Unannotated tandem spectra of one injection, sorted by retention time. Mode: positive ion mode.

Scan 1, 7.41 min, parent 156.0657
110.0756 (100), 83.0639 (72), 93.0483 (40), 82.0564 (20), 95.0627 (12), 81.0487 (12), 56.0522 (11), 58.0670 (11), 68.0507 (6)

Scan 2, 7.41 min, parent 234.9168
110.0727 (100), 124.0587 (66), 83.0613 (62), 93.0523 (47), 123.0605 (45), 56.0522 (17), 58.0659 (17), 82.0564 (17), 84.0466 (17), 106.0321 (17), 136.9335 (17), 57.0562 (11), 59.0705 (11), 66.0347 (11), 81.0537 (11), 95.0682 (11), 102.0586 (11), 41.0404 (6), 42.0349 (6), 43.0220 (6), 54.0326 (6), 68.0484 (6), 69.0444 (6), 71.0498 (6), 78.0344 (6), 79.0370 (6), 80.0522 (6), 85.0559 (6)

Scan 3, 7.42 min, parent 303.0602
84.0466 (100), 136.9384 (100), 42.0368 (50), 43.0220 (50), 68.0368 (50), 80.9753 (50), 85.0312 (50), 95.0545 (50), 97.0419 (50), 98.9884 (50), 109.0327 (50), 110.0963 (50), 120.0869 (50), 123.0605 (50), 124.0571 (50), 127.0649 (50), 127.9743 (50), 130.0558 (50), 132.0491 (50), 138.8313 (50), 142.0573 (50), 158.0939 (50), 169.0511 (50), 171.9837 (50), 190.1165 (50), 200.9315 (50), 216.0551 (50), 220.9326 (50)

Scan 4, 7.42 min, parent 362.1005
150.0820 (100), 147.0808 (6), 129.1055 (4)

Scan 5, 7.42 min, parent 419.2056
175.1237 (100), 419.2094 (100), 71.0865 (60), 150.0889 (60), 304.1973 (60), 43.0552 (40), 85.1038 (40), 149.0336 (40), 273.1251 (40), 359.1580 (40), 42.0204 (20), 51.0412 (20), 57.0679 (20), 65.0880 (20), 70.0652 (20), 102.0629 (20), 111.0465 (20), 112.0573 (20), 115.0962 (20), 116.0737 (20), 136.0583 (20), 138.9124 (20), 141.1408 (20), 154.8645 (20), 167.0344 (20), 181.0329 (20), 199.0751 (20), 205.1448 (20)

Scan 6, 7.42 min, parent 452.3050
452.3012 (100), 136.0649 (80), 84.0866 (40), 419.2210 (40), 70.0664 (20), 118.9561 (20), 138.9141 (20), 147.0791 (20), 148.0522 (20), 177.0333 (20), 182.0839 (20), 189.0734 (20), 195.0918 (20), 204.1034 (20), 209.1049 (20), 216.7890 (20), 216.9587 (20), 248.1077 (20), 269.1172 (20), 280.1161 (20), 287.1241 (20), 289.0610 (20), 290.1516 (20), 305.0558 (20), 337.2346 (20), 347.0004 (20), 373.0977 (20), 382.1590 (20)

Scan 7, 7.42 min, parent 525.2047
120.0453 (100), 343.1237 (35), 136.0698 (23), 259.0935 (23), 308.1046 (23), 318.2289 (23), 70.0664 (12), 112.0544 (12), 129.0640 (12), 156.0824 (12), 164.1572 (12), 181.0708 (12), 184.0939 (12), 196.0667 (12), 200.8916 (12), 214.0868 (12), 231.0945 (12), 233.0814 (12), 256.8949 (12), 266.3187 (12), 273.2436 (12), 278.8896 (12), 369.0018 (12), 373.1682 (12), 383.7816 (12), 384.0074 (12), 386.0508 (12), 388.1551 (12)

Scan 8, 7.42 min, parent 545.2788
301.1923 (100), 509.2786 (29), 527.2489 (29), 44.0429 (15), 70.0676 (15), 137.8428 (15), 142.0288 (15), 152.0616 (15), 178.1326 (15), 186.1341 (15), 204.1375 (15), 238.0727 (15), 240.1045 (15), 259.0981 (15), 281.3358 (15), 298.9088 (15), 348.0903 (15), 367.0229 (15), 384.1947 (15), 398.2092 (15), 416.2194 (15), 430.2413 (15), 456.8947 (15), 465.8480 (15), 486.1726 (15), 488.7697 (15), 509.0947 (15), 527.0843 (15)

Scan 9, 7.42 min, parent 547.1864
184.0806 (100), 113.0593 (40), 265.1206 (40), 301.2045 (40), 529.2645 (40), 545.2845 (40), 49.0607 (20), 70.0664 (20), 112.0484 (20), 142.0254 (20), 149.8067 (20), 187.9389 (20), 224.0876 (20), 226.1625 (20), 233.0535 (20), 242.0881 (20), 259.1343 (20), 263.0332 (20), 271.0735 (20), 281.0813 (20), 342.9181 (20), 350.9779 (20), 389.0638 (20), 389.1830 (20), 404.1966 (20), 406.0013 (20), 414.1176 (20), 425.8450 (20)

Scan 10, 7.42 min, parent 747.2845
180.0925 (100), 444.0452 (5)

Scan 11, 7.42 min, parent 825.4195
180.0944 (100), 825.4149 (62), 747.4401 (47), 136.0797 (31), 563.1399 (31), 711.3848 (31), 807.1858 (31), 70.0652 (16), 94.9024 (16), 101.0728 (16), 156.1438 (16), 181.8128 (16), 244.8203 (16), 317.7052 (16), 322.1671 (16), 323.9226 (16), 354.2212 (16), 360.7578 (16), 388.1412 (16), 395.1945 (16), 399.0117 (16), 433.7230 (16), 439.1928 (16), 444.0482 (16), 534.0474 (16), 539.0312 (16), 552.2277 (16), 562.2531 (16)

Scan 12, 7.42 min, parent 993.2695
993.2786 (100), 646.1960 (16), 566.2123 (8), 864.2263 (8), 250.1129 (5), 335.1011 (5), 601.1667 (5), 825.4391 (5), 975.2589 (5), 204.0894 (3), 220.7823 (3), 323.0783 (3), 327.6616 (3), 328.0128 (3), 375.1799 (3), 376.8341 (3), 386.0647 (3), 389.2135 (3), 399.1661 (3), 404.3294 (3), 437.1806 (3), 464.1540 (3), 517.1105 (3), 564.0374 (3), 666.9266 (3), 672.4838 (3), 708.6549 (3), 724.2167 (3)

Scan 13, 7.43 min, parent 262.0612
184.9741 (100), 86.0999 (62), 166.9655 (14), 158.9610 (11), 202.9847 (11), 71.0758 (9), 60.0858 (6), 161.9714 (6), 182.0973 (6), 244.0514 (6), 262.0610 (6), 84.0492 (4), 104.1133 (4), 142.0372 (4)

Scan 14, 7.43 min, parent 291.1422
70.0664 (100), 116.0738 (52), 176.0736 (23), 88.0420 (22), 246.1195 (17), 159.0833 (14), 115.0902 (12), 291.1388 (8), 131.0466 (8), 134.0479 (8), 158.0639 (7), 113.0758 (6), 228.1091 (6)

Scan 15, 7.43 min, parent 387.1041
70.0664 (100), 116.0723 (92), 164.0870 (66), 88.0420 (50), 158.0957 (50), 291.1292 (50), 113.0743 (33), 134.0463 (33), 147.1149 (33), 159.0886 (33), 175.0494 (33), 176.0680 (33), 224.0120 (33), 246.1195 (33), 254.1722 (33), 272.1784 (33), 273.1322 (33), 46.9171 (17), 71.0521 (17), 72.0770 (17), 102.0217 (17), 120.9680 (17), 122.0694 (17), 136.0338 (17), 170.0614 (17), 184.0520 (17), 189.0716 (17), 210.0878 (17)

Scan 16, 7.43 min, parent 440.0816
150.0855 (100), 226.0781 (67), 49.0548 (33), 72.0829 (33), 88.0248 (33), 90.0298 (33), 97.0295 (33), 123.0637 (33), 130.0527 (33), 159.1524 (33), 162.0179 (33), 164.0312 (33), 193.0773 (33), 208.0780 (33), 210.0674 (33), 234.1039 (33), 243.0578 (33), 266.1515 (33), 267.1153 (33), 272.1831 (33), 275.1613 (33), 304.6707 (33), 311.0746 (33), 325.0544 (33), 378.2050 (33), 380.8882 (33), 386.0151 (33), 422.1382 (33)

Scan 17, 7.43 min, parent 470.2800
84.0840 (100), 208.0658 (58), 470.2813 (53), 386.1228 (40), 238.0815 (32), 256.0960 (28), 274.0969 (20), 226.0823 (15), 245.0712 (15), 311.0795 (15), 434.1243 (15), 97.0323 (10), 112.0544 (10), 127.0428 (10), 129.1008 (10), 130.0543 (10), 136.0633 (10), 156.0807 (10), 162.0286 (10), 170.0284 (10), 179.0568 (10), 194.0882 (10), 220.0688 (10), 243.0556 (10), 257.0663 (10), 292.1084 (10), 416.1336 (10), 452.1550 (10)

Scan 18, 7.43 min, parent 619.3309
619.3235 (100), 129.1072 (5), 470.2843 (5), 514.2958 (5), 240.1416 (3), 257.1677 (3), 328.2115 (3), 601.2944 (3), 602.2874 (3), 617.4048 (3), 136.1125 (2), 170.1769 (2), 196.0077 (2), 200.1057 (2), 203.9650 (2), 208.0719 (2), 212.1522 (2), 226.1035 (2), 238.0750 (2), 252.0482 (2), 256.0893 (2), 258.1264 (2), 274.1109 (2), 308.0974 (2), 311.0820 (2), 318.1288 (2), 322.8184 (2), 331.0590 (2)

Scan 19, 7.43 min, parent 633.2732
619.3304 (100), 501.2015 (22), 509.0822 (22), 514.3118 (22), 57.8937 (11), 58.0842 (11), 85.9174 (11), 91.9548 (11), 223.1609 (11), 236.2656 (11), 243.1214 (11), 291.0189 (11), 311.1266 (11), 338.2058 (11), 342.1432 (11), 348.0617 (11), 362.2891 (11), 369.1397 (11), 373.1467 (11), 398.2767 (11), 403.7477 (11), 411.1345 (11), 420.1655 (11), 434.9534 (11), 462.9892 (11), 483.2181 (11), 491.2369 (11), 497.2451 (11)

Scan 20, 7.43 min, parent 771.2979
771.2917 (100), 70.0653 (3), 190.2212 (3), 614.3357 (3), 768.9323 (3), 51.9833 (1), 83.0575 (1), 117.0479 (1), 124.8756 (1), 136.0764 (1), 184.0787 (1), 257.1474 (1), 264.0052 (1), 291.9811 (1), 330.7650 (1), 332.9847 (1), 365.1597 (1), 389.1915 (1), 427.0176 (1), 470.8544 (1), 475.2498 (1), 477.1942 (1), 509.1203 (1), 526.2653 (1), 553.2026 (1), 557.3123 (1), 558.3313 (1), 592.8844 (1)

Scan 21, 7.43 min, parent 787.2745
771.2917 (100), 787.2667 (71), 70.0664 (19), 692.8777 (19), 771.4323 (19), 139.0036 (9), 176.9493 (9), 229.1929 (9), 271.0181 (9), 301.0071 (9), 301.1754 (9), 341.2780 (9), 348.0879 (9), 360.2910 (9), 381.9010 (9), 385.0962 (9), 386.0538 (9), 395.1444 (9), 424.0201 (9), 426.2571 (9), 437.1749 (9), 445.2159 (9), 463.7334 (9), 472.5362 (9), 482.2856 (9), 520.2794 (9), 524.0110 (9), 581.4355 (9)

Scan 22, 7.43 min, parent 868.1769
868.1726 (100), 361.1558 (37), 428.0550 (37), 70.0653 (19), 787.1484 (19), 787.4402 (19), 54.9372 (9), 94.9641 (9), 156.0824 (9), 208.9404 (9), 259.0824 (9), 360.3604 (9), 385.3086 (9), 410.0239 (9), 413.0774 (9), 414.4496 (9), 441.0328 (9), 497.9379 (9), 498.1574 (9), 528.8057 (9), 542.6986 (9), 547.1208 (9), 597.4135 (9), 660.3631 (9), 707.4959 (9), 727.0714 (9), 736.6866 (9), 770.0589 (9)

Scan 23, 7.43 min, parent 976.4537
976.4490 (100), 449.2430 (8), 528.2079 (8), 814.3852 (8), 868.1891 (8), 868.4749 (8), 900.2912 (8), 70.0700 (4), 116.9658 (4), 159.9442 (4), 186.0575 (4), 204.0894 (4), 226.1204 (4), 278.8241 (4), 283.1256 (4), 288.1658 (4), 373.9099 (4), 376.2370 (4), 404.8639 (4), 414.6699 (4), 445.2307 (4), 446.2188 (4), 456.7087 (4), 457.2285 (4), 492.3652 (4), 508.1631 (4), 527.0007 (4), 662.9551 (4)

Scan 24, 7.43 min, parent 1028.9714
976.4446 (100), 432.2172 (49), 136.0764 (33), 915.9439 (33), 981.0612 (33), 988.9829 (33), 209.8841 (16), 252.1441 (16), 283.1469 (16), 297.3608 (16), 304.1435 (16), 316.1866 (16), 334.8569 (16), 345.1287 (16), 353.2196 (16), 356.2344 (16), 389.1942 (16), 394.2091 (16), 449.1180 (16), 449.2430 (16), 486.2224 (16), 526.6362 (16), 531.8382 (16), 567.6213 (16), 588.3146 (16), 604.7974 (16), 615.1441 (16), 630.0825 (16)

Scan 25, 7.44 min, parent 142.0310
44.0513 (100)

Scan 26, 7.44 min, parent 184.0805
86.0986 (100), 125.0029 (91), 98.9856 (40), 71.0735 (22), 60.0825 (12), 45.0343 (11), 104.1091 (8), 166.0678 (4), 184.0826 (4)

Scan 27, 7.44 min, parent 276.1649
98.9871 (100), 125.0060 (60), 86.0986 (55), 84.0853 (42), 71.0759 (22), 130.0895 (22), 104.1105 (18), 167.1217 (18), 58.0670 (13), 60.0793 (13), 136.9303 (13), 166.0660 (13), 212.1358 (13), 70.0700 (9), 82.0653 (9), 156.0789 (9), 184.0883 (9), 213.1380 (9), 234.1964 (9), 259.1457 (9), 56.0522 (4), 72.9878 (4), 80.9791 (4), 110.0610 (4), 114.9169 (4), 129.1040 (4), 134.0952 (4), 140.9707 (4)

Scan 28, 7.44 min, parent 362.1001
150.0838 (100), 123.0606 (22), 97.0281 (5)

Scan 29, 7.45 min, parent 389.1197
152.0599 (100), 122.0726 (57), 268.0510 (12), 129.0529 (7), 150.0804 (7), 170.0687 (7), 71.0865 (5), 130.0671 (5), 147.0672 (5), 250.0419 (5)

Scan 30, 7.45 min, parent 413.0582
97.0295 (100), 123.0606 (55), 122.0819 (9), 136.0699 (9), 152.0634 (9), 175.0104 (9), 285.0799 (9), 292.0748 (9), 41.0405 (4), 48.9024 (4), 81.0196 (4), 112.0425 (4), 130.0559 (4), 137.0635 (4), 170.0193 (4), 171.0543 (4), 184.0559 (4), 216.0841 (4), 217.1017 (4), 234.0910 (4), 235.1070 (4), 244.0404 (4), 245.1284 (4), 263.1405 (4), 266.0644 (4), 338.0793 (4), 375.1230 (4), 380.0330 (4)

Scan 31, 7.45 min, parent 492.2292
216.1192 (100), 123.0543 (24), 177.0278 (24), 180.1850 (24), 183.1590 (24), 214.1342 (24), 231.0520 (24), 97.0240 (12), 118.0535 (12), 156.0772 (12), 170.0357 (12), 213.1339 (12), 217.1017 (12), 236.8514 (12), 242.0226 (12), 243.0316 (12), 275.0144 (12), 308.1147 (12), 323.7913 (12), 344.1530 (12), 347.1342 (12), 402.9969 (12), 416.7904 (12), 457.2045 (12), 460.3863 (12), 365.1436 (10), 369.1208 (10), 369.9854 (10)

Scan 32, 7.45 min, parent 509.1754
174.0839 (100), 344.1086 (56), 179.0493 (34), 362.1180 (34), 434.1478 (34), 70.0653 (22), 128.0777 (22), 136.0715 (22), 183.8958 (22), 184.0788 (22), 216.1192 (22), 233.0772 (22), 308.1023 (22), 377.1700 (22), 403.1775 (22), 492.2249 (22), 509.1711 (22), 48.9791 (11), 52.0613 (11), 76.0068 (11), 116.0708 (11), 126.0563 (11), 141.8614 (11), 156.0403 (11), 157.0849 (11), 159.0957 (11), 170.0577 (11), 177.0428 (11)

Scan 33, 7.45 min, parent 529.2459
205.1227 (100), 187.1172 (52), 127.0523 (10), 136.0601 (10), 138.0608 (10), 142.0942 (10), 153.0598 (10), 168.0496 (10), 169.0622 (10), 170.0962 (10), 185.0601 (10), 186.0767 (10), 219.1774 (10), 223.0854 (10), 242.0904 (10), 247.1083 (10), 250.0975 (10), 263.8842 (10), 308.1097 (10), 329.0191 (10), 344.0904 (10), 372.9567 (10), 387.2670 (10), 431.2566 (10), 432.2494 (10), 487.9750 (10), 511.2662 (10), 519.2830 (10)

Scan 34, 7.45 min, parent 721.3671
721.3682 (100), 417.6860 (10), 72.0817 (5), 97.0198 (5), 104.0431 (5), 105.0634 (5), 108.8773 (5), 116.9278 (5), 119.1356 (5), 187.0345 (5), 223.0896 (5), 226.8247 (5), 230.7637 (5), 232.9507 (5), 272.1390 (5), 289.2834 (5), 293.2866 (5), 308.1270 (5), 381.2915 (5), 385.2231 (5), 396.1117 (5), 415.1365 (5), 422.7044 (5), 451.0858 (5), 471.3151 (5), 476.2860 (5), 519.2830 (5), 529.2938 (5)

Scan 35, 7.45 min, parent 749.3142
204.0935 (100), 528.2112 (66), 366.1460 (32), 386.0594 (23), 721.3720 (23), 180.0945 (18), 587.2483 (18), 138.0591 (14), 168.0696 (14), 70.0688 (9), 149.0474 (9), 181.0973 (9), 186.0863 (9), 425.1843 (9), 430.3844 (9), 659.3271 (9), 731.2916 (9), 152.0564 (5), 163.0625 (5), 211.8964 (5), 270.1535 (5), 288.1181 (5), 366.7028 (5), 407.1747 (5), 569.2263 (5), 571.6733 (5), 596.0369 (5), 602.3115 (5)

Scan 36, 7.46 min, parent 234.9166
123.0606 (100), 124.0619 (42), 84.0493 (30), 70.0665 (15), 79.0395 (15), 102.0573 (15), 118.9255 (15), 136.9402 (15), 56.0564 (8), 56.9597 (8), 78.0357 (8), 80.0536 (8), 83.0434 (8), 85.0495 (8), 86.0608 (8), 88.0222 (8), 98.9899 (8), 100.0427 (8), 106.0395 (8), 111.0510 (8), 111.8715 (8), 112.0425 (8), 118.0337 (8), 120.9077 (8), 125.9206 (8), 132.0702 (8), 134.0138 (8), 146.0312 (8)

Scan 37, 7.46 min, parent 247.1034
136.0667 (100), 148.0660 (7)

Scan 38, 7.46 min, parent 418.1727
136.0667 (100), 186.0901 (60), 188.0623 (60), 264.1058 (60), 70.0700 (40), 84.0467 (40), 110.0625 (40), 129.0721 (40), 153.0737 (40), 206.0759 (40), 214.0870 (40), 286.1297 (40), 299.1375 (40), 100.0470 (20), 127.0904 (20), 130.0479 (20), 138.9705 (20), 142.0272 (20), 148.0608 (20), 155.0903 (20), 160.9910 (20), 162.0752 (20), 174.0450 (20), 181.0614 (20), 195.8937 (20), 198.0970 (20), 218.0802 (20), 221.9911 (20)

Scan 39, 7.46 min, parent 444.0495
152.0617 (100), 97.0309 (14), 246.1086 (8), 264.1126 (5)

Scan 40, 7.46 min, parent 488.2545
488.2576 (100), 152.0582 (49), 373.2283 (37), 136.0667 (24), 213.0970 (24), 227.1084 (24), 258.1535 (24), 329.3328 (24), 41.9858 (12), 45.0248 (12), 54.0544 (12), 120.0670 (12), 147.0826 (12), 150.9926 (12), 161.8123 (12), 184.9703 (12), 185.1003 (12), 196.8863 (12), 223.0770 (12), 226.0739 (12), 240.1417 (12), 247.9950 (12), 276.1553 (12), 303.3182 (12), 324.1379 (12), 342.1562 (12), 347.0531 (12), 372.0400 (12)

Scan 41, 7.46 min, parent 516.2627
401.2272 (100), 516.2611 (68), 321.0105 (24), 136.0650 (16), 175.1183 (16), 234.1083 (16), 258.1129 (16), 499.2498 (16), 514.6721 (16), 63.0330 (8), 76.0816 (8), 101.8671 (8), 123.0621 (8), 129.1040 (8), 170.0504 (8), 171.0672 (8), 174.0023 (8), 207.8409 (8), 213.0867 (8), 257.8511 (8), 321.9000 (8), 329.1823 (8), 342.1432 (8), 355.2988 (8), 357.9341 (8), 361.0705 (8), 368.3680 (8), 369.2019 (8)

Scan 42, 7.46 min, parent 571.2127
295.1066 (100), 401.2244 (11), 428.0464 (11), 430.0317 (11), 509.1141 (11), 516.2707 (11), 49.9368 (6), 54.9654 (6), 88.9675 (6), 119.0405 (6), 120.0454 (6), 132.9681 (6), 136.0617 (6), 201.9928 (6), 203.9811 (6), 255.2265 (6), 259.1164 (6), 263.0836 (6), 275.1777 (6), 281.1122 (6), 300.9950 (6), 326.9042 (6), 337.2245 (6), 349.1665 (6), 367.0878 (6), 367.9365 (6), 387.2007 (6), 389.2969 (6)

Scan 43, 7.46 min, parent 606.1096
152.0634 (100), 444.0515 (47), 248.0902 (5)

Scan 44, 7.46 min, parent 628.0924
152.0634 (100), 466.0365 (67), 314.9709 (54), 174.0487 (40), 444.0515 (40), 535.3281 (40), 296.9733 (27), 305.0609 (27), 346.0511 (27), 368.0417 (27), 414.0121 (27), 50.0322 (13), 97.0323 (13), 115.9769 (13), 136.0617 (13), 184.1589 (13), 200.9436 (13), 217.0003 (13), 273.8830 (13), 286.1392 (13), 288.8629 (13), 295.1090 (13), 299.8915 (13), 303.1860 (13), 348.0251 (13), 355.0419 (13), 363.0279 (13), 386.3025 (13)

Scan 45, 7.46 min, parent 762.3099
309.1369 (100), 204.0915 (46), 186.0806 (18), 126.0626 (14), 274.0993 (11), 471.2023 (11), 106.0525 (6), 168.0660 (6), 231.1118 (6), 284.0605 (6), 291.1341 (6), 292.1229 (6), 366.1568 (6), 435.1851 (6), 454.1685 (6), 657.2539 (6)

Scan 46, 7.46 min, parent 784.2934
784.2848 (100), 493.1889 (21), 309.1295 (12), 762.4188 (12), 204.0955 (8), 415.2426 (8), 453.1957 (8), 564.0778 (8), 657.2611 (8), 731.4133 (8), 740.2921 (8), 90.9992 (4), 126.0579 (4), 170.0651 (4), 179.1038 (4), 185.0908 (4), 186.0806 (4), 194.8133 (4), 194.9428 (4), 243.1193 (4), 245.2649 (4), 262.1885 (4), 265.8582 (4), 266.3029 (4), 292.7189 (4), 294.1031 (4), 399.0092 (4), 418.7581 (4)

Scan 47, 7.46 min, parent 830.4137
830.4176 (100), 683.3666 (16), 602.2910 (12), 784.3202 (12), 70.0676 (8), 356.1656 (8), 455.2294 (8), 493.1796 (8), 827.8722 (8), 73.0923 (4), 86.0999 (4), 124.8584 (4), 136.0404 (4), 170.8008 (4), 182.9175 (4), 204.0875 (4), 213.0560 (4), 274.1436 (4), 282.1499 (4), 389.6631 (4), 421.1370 (4), 466.2731 (4), 473.2209 (4), 483.4190 (4), 567.7219 (4), 573.8663 (4), 581.9171 (4), 584.3028 (4)

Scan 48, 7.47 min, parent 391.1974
149.0286 (100), 154.0542 (27), 84.0866 (18), 122.0741 (18), 129.1088 (18), 130.0928 (18), 147.1201 (18), 373.1957 (18), 56.9883 (9), 71.0865 (9), 101.1082 (9), 107.1014 (9), 121.0762 (9), 129.8428 (9), 150.0184 (9), 152.0513 (9), 165.0715 (9), 197.0756 (9), 199.0694 (9), 212.1297 (9), 215.1452 (9), 217.0686 (9), 226.1352 (9), 227.0788 (9), 234.9110 (9), 245.1196 (9), 257.3030 (9), 262.1521 (9)

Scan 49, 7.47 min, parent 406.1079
149.0303 (100), 181.0690 (100), 84.0866 (67), 129.1024 (67), 156.0491 (67), 215.0566 (67), 303.0661 (67), 331.0770 (67), 72.0603 (33), 98.0330 (33), 101.9309 (33), 130.0527 (33), 134.9673 (33), 136.0667 (33), 153.0580 (33), 157.1060 (33), 170.1054 (33), 175.1108 (33), 186.1304 (33), 202.0588 (33), 204.9819 (33), 214.0972 (33), 225.1093 (33), 243.0141 (33), 244.1151 (33), 285.0586 (33), 310.0939 (33), 313.0583 (33)

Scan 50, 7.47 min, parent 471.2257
72.0818 (100), 374.1655 (39), 84.0840 (28), 225.0882 (28), 273.1183 (23), 126.0595 (17), 435.1821 (17), 70.0676 (11), 85.0857 (11), 123.0559 (11), 147.0775 (11), 150.0632 (11), 180.0549 (11), 195.1194 (11), 208.0679 (11), 209.1051 (11), 226.1627 (11), 227.1084 (11), 237.0981 (11), 238.0816 (11), 257.0889 (11), 274.1040 (11), 282.9294 (11), 291.1413 (11), 325.2344 (11), 331.0642 (11), 338.2344 (11), 372.2515 (11)

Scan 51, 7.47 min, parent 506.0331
136.0683 (100), 408.0430 (100), 471.3182 (60), 86.0973 (40), 97.0281 (40), 152.0599 (40), 153.0633 (40), 208.0618 (40), 225.1030 (40), 267.0533 (40), 312.9365 (40), 352.9952 (40), 500.4720 (40), 54.0709 (20), 70.0641 (20), 72.0818 (20), 140.0179 (20), 164.0655 (20), 169.1171 (20), 182.0897 (20), 202.9988 (20), 230.0960 (20), 238.9193 (20), 246.0755 (20), 255.2871 (20), 256.9965 (20), 273.1207 (20), 280.9684 (20)

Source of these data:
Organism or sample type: Homo sapiens
Mass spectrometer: ABI Sciex 6600 TripleTOF
Genotype: YEATS4 knockdown
Material: breast cancer cells
Strain: MCF-7
Run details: chromatography: Reversed phase; ACQUITY UPLC BEH Amide (100 x 2.1mm,1.7um); sample source: MCF-7 cell
Project: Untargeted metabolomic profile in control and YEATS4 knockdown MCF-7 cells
